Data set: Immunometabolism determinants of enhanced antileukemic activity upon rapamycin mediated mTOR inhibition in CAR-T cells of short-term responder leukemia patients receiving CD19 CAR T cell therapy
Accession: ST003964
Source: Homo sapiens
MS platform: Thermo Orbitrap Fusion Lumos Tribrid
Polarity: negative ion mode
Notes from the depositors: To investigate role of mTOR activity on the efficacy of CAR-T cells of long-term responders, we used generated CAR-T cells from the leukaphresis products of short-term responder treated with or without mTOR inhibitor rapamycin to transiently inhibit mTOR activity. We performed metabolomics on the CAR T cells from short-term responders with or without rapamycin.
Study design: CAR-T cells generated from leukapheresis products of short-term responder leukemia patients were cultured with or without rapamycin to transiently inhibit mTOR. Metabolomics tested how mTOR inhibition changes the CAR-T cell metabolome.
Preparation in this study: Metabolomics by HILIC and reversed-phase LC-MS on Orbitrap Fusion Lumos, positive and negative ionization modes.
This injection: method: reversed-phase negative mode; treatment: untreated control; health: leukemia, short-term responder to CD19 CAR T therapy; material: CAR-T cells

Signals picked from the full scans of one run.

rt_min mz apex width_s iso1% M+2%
0.10 328.8278 3.7e5 13 - -
0.10 408.8231 2.1e5 12 - -
0.10 106.9437 1.8e5 33 - -
0.10 146.9317 9.2e4 54 - -
0.10 402.8512 7.7e4 12 - -
0.12 473.7619 7.2e4 13 - -
0.12 342.8355 6.9e4 12 - -
0.13 258.9158 5.5e5 21 - -
0.13 102.9336 1.3e5 36 - -
0.13 406.8471 1.2e5 18 - -
0.13 654.6452 1.1e5 9 32 -
0.13 336.8400 1.0e5 6 - -
0.13 626.7031 6.8e4 8 - -
0.14 194.9243 2.1e5 54 - -
0.14 597.7218 1.8e5 14 55 -
0.14 472.8338 1.7e5 15 - -
0.14 656.7153 1.4e5 19 29 -
0.14 362.7839 1.3e5 12 - -
0.14 582.7147 1.3e5 13 - -
0.14 304.9091 9.7e4 19 - -
0.15 599.7173 6.4e5 14 22 -
0.15 148.9188 1.7e5 54 - -
0.15 324.8349 1.5e5 13 - -
0.15 327.8315 1.1e5 14 - -
0.15 436.7845 9.7e4 13 - -
0.16 207.9188 1.4e5 19 - -
0.17 182.8967 3.0e5 20 - -
0.17 138.9069 1.8e5 19 - -
0.19 566.7209 7.8e4 18 - -
0.20 667.7048 2.0e5 15 26 -
0.20 494.7899 1.8e5 18 28 -
0.20 190.9387 8.4e4 8 - -
0.20 464.7994 7.1e4 13 - -
0.21 452.7902 1.5e5 17 - -
0.21 420.7896 1.5e5 18 - -
0.22 531.7634 8.1e4 14 - -
0.22 603.7145 8.0e4 19 - -
0.23 192.9287 4.4e5 55 - -
0.23 146.9236 4.0e5 54 - -
0.23 644.7150 1.3e5 17 - -
0.24 132.8679 7.3e5 15 - -
0.24 136.9098 5.3e5 18 - -
0.24 305.8609 4.9e5 22 - -
0.24 290.8538 4.8e5 29 16 -
0.24 455.7871 3.4e5 22 - -
0.24 466.7945 2.7e5 17 - -
0.24 451.7913 2.5e5 18 - -
0.24 601.7179 2.2e5 15 - -
0.24 136.8629 2.2e5 15 - -
0.24 385.8332 1.9e5 26 - -
0.24 263.8660 1.8e5 21 - -
0.24 570.7141 1.6e5 16 27 -
0.24 170.8709 1.6e5 15 - -
0.24 443.7579 1.3e5 14 - -
0.24 126.8810 1.3e5 14 - -
0.24 172.8679 1.1e5 15 - -
0.24 716.6448 1.0e5 13 - -
0.24 611.7176 7.5e4 18 - -
0.24 316.8013 7.0e4 13 - -
0.24 128.8781 7.0e4 15 - -
0.24 178.9043 6.8e4 17 - -
0.24 418.7956 6.7e4 20 - -
0.25 134.8654 6.2e5 14 - -
0.25 521.7737 5.0e5 16 15 -
0.25 297.8273 2.6e5 27 - -
0.25 457.7834 1.2e5 28 - -
0.25 519.7782 1.0e5 15 - -
0.25 357.8383 9.9e4 20 - -
0.25 326.9034 9.5e4 27 - -
0.25 457.7630 8.7e4 20 - -
0.25 669.7053 7.4e4 17 - -
0.25 568.7198 7.0e4 17 - -
0.26 246.8638 1.2e5 29 - -
0.28 306.8594 1.8e5 42 - -
0.28 461.7944 9.6e4 26 - -
0.29 294.8307 1.3e5 28 - -
0.30 523.7743 1.2e5 27 - -
0.32 496.7887 2.0e5 26 - -
0.32 566.7714 1.4e5 34 - -
0.32 187.8889 7.4e4 50 - -
0.33 511.7920 1.3e5 20 - -
0.33 465.7874 8.9e4 26 - -
0.33 188.8878 8.0e4 51 - -
0.33 443.8311 7.3e4 32 - -
0.35 375.8434 4.3e5 29 - -
0.35 348.8596 1.6e5 40 - -
0.35 156.8949 7.9e4 50 - -
0.36 144.9919 8.8e4 54 - -
0.37 358.8411 8.8e4 31 - -
0.37 492.7710 8.0e4 32 - -
0.37 488.7555 6.7e4 25 - -
0.38 407.7815 3.3e5 32 - -
0.38 180.9735 2.9e5 44 - -
0.38 206.9727 1.8e5 41 - -
0.38 434.1430 1.3e5 29 20 -
0.38 160.8928 8.8e4 51 - -
0.38 299.8254 8.2e4 35 - -
0.39 274.8587 1.5e5 41 16 -
0.39 660.7095 1.4e5 36 - -
0.39 308.8574 1.1e5 27 - -
0.39 467.7861 1.0e5 38 - -
0.39 275.8796 9.3e4 43 - -
0.39 395.7807 9.2e4 39 - -
0.39 235.9401 7.5e4 10 - -
0.40 184.8898 6.9e4 50 - -
0.40 320.8644 6.9e4 44 - -
0.41 190.8886 1.2e5 51 - -
0.41 598.7101 8.2e4 30 - -
0.42 469.7811 4.9e5 44 - -
0.43 162.8935 1.4e5 52 - -
0.43 316.7787 8.7e4 32 - -
0.44 227.8944 5.7e5 38 - -
0.44 197.9024 3.8e5 37 - -
0.44 500.7843 3.4e5 40 - -
0.44 199.8991 1.7e5 36 - -
0.44 424.1144 1.2e5 20 23 34
0.44 223.9020 1.1e5 40 - -
0.45 135.9020 3.8e5 39 - -
0.45 475.7687 9.2e4 28 - -
0.45 497.7879 8.7e4 35 - -
0.47 615.7118 1.5e5 32 - -
0.47 137.8991 1.2e5 39 - -
0.49 118.9268 2.6e5 18 - -
0.52 241.8920 1.2e5 45 - -
0.52 235.9397 9.0e4 13 - -
0.52 252.9162 8.9e4 36 - -
0.54 217.8607 7.7e4 48 - -
0.54 196.9411 1.2e5 53 - -
0.54 218.8535 1.1e5 40 - -
0.54 159.8939 8.7e4 54 - -
0.55 179.9363 1.7e5 46 - -
0.55 441.7865 8.4e4 39 - -
0.56 311.8519 2.0e5 43 - -
0.57 216.8536 2.9e5 38 - -
0.57 118.9268 2.8e5 26 - -
0.57 502.7802 1.1e5 39 - -
0.57 235.9149 1.1e5 20 - -
0.57 235.9119 1.0e5 44 - -
0.57 257.8565 1.0e5 43 - -
0.57 174.8640 9.9e4 44 - -
0.57 183.9132 7.3e4 43 - -
0.58 143.9356 1.5e5 43 - -
0.58 178.9778 1.3e5 43 - -
0.58 568.7714 8.1e4 34 - -
0.58 416.8471 7.1e4 40 - -
0.59 208.9344 1.1e5 28 - -
0.60 163.9414 1.5e5 45 - -
0.61 125.8732 1.5e5 36 - -
0.62 118.9327 8.8e4 39 - -
0.63 114.9342 4.7e5 43 - -
0.63 209.9268 3.1e5 45 - -
0.63 237.9303 2.1e5 45 - -
0.63 259.8559 1.6e5 37 - -
0.63 247.9624 8.4e4 41 - -
0.64 287.7758 8.9e4 32 - -
0.66 102.9335 9.5e4 3 - -
0.67 251.8222 9.0e4 33 - -
0.68 285.9085 4.8e5 44 - -
0.68 350.8584 3.2e5 39 - -
0.68 197.9402 1.1e5 53 - -
0.68 537.7685 1.0e5 34 18 -
0.68 418.8460 7.8e4 37 - -
0.69 215.8684 7.0e5 35 - -
0.69 420.8413 6.1e5 39 - -
0.69 309.8566 5.5e5 43 - -
0.69 217.8655 4.0e5 36 5 19
0.69 101.9412 3.9e5 38 - -
0.69 205.9358 2.5e5 43 - -
0.69 119.9075 1.8e5 27 - -
0.69 174.9263 1.2e5 30 - -
0.69 130.9365 1.1e5 31 - -
0.69 127.8703 9.9e4 35 - -
0.69 172.9372 9.3e4 53 - -
0.69 147.9469 8.4e4 30 - -
0.69 165.8945 6.9e4 27 - -
0.70 200.9332 9.4e4 53 - -
0.70 463.7683 7.3e4 33 - -
0.71 170.9415 1.5e5 53 - -
0.71 278.8531 1.4e5 39 - -
0.71 102.9336 1.0e5 6 - -
0.71 157.8631 8.3e4 35 - -
0.72 324.8588 1.3e5 38 - -
0.75 424.8183 1.4e5 29 - -
0.75 224.8613 1.0e5 38 - -
0.75 376.7834 7.5e4 34 - -
0.75 381.7866 7.5e4 34 - -
0.78 446.7661 1.5e5 32 - -
0.78 173.8713 9.9e4 37 - -
0.78 335.8911 7.0e4 44 - -
0.79 378.7784 4.2e5 33 - -
0.79 356.8305 3.3e5 35 - -
0.79 257.9135 2.6e5 44 - -
0.79 315.8639 2.4e5 39 - -
0.79 163.8975 2.1e5 27 - -
0.79 262.8511 1.8e5 37 - -
0.79 205.8397 1.8e5 26 - -
0.79 311.8335 1.7e5 35 22 -
0.79 377.8439 1.2e5 36 - -
0.79 392.8462 7.3e4 32 - -
0.80 208.9345 9.3e4 11 - -
